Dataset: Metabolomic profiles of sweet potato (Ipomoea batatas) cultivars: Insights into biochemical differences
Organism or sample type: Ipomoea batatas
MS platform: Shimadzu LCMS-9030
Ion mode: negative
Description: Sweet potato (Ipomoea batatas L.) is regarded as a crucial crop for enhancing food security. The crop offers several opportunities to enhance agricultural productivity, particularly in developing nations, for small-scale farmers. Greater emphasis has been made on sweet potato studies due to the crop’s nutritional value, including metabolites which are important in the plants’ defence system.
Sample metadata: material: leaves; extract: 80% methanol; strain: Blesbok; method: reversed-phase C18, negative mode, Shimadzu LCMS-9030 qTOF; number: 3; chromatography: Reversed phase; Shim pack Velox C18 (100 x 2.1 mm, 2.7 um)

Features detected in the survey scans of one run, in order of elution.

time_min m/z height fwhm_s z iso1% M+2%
9.02 437.268 1.3e3 12 - - -
9.03 449.403 9.1e2 1 - - -
9.04 516.282 1.2e3 9 - - -
9.04 531.244 9.6e2 4 - - -
9.09 708.471 1.1e3 43 - - -
9.09 543.272 1.0e3 9 - - -
9.09 736.494 1.1e3 23 - - -
9.16 537.387 9.1e2 35 - - -
9.17 387.291 1.8e3 7 - - -
9.20 517.294 1.2e3 7 - - -
9.20 710.486 1.3e3 34 - - -
9.21 457.333 3.4e3 5 1 39 -
9.23 707.467 2.4e3 59 - - -
9.30 536.389 1.9e3 79 - - -
9.33 609.394 2.4e3 7 - - -
9.33 611.392 1.1e3 7 - - -
9.34 620.426 3.1e3 8 - - -
9.34 610.397 1.0e3 8 - - -
9.37 387.291 2.3e3 6 1 29 -
9.40 915.604 1.1e3 7 - - -
9.41 714.518 1.5e3 55 - - -
9.41 423.310 9.8e2 5 - - -
9.41 951.583 9.0e2 7 - - -
9.42 962.617 1.8e3 10 - - -
9.44 356.326 2.3e3 6 - - -
9.45 961.613 3.0e3 11 - - -
9.45 661.278 1.9e3 92 - - -
9.47 458.376 1.6e3 62 - - -
9.50 661.482 1.0e3 39 - - -
9.50 757.532 1.7e3 6 1 39 -
9.51 711.497 1.4e3 40 - - -
9.52 842.474 1.6e3 5 1 56 -
9.52 756.529 3.3e3 6 - - -
9.52 746.500 1.6e3 6 1 55 48
9.54 710.522 1.5e3 5 - - -
9.55 608.426 2.8e3 9 - - -
9.56 549.402 1.8e3 85 - - -
9.57 413.307 1.9e3 6 1 32 -
9.58 597.394 2.2e3 8 1 44 50
9.58 979.566 1.5e3 7 - - -
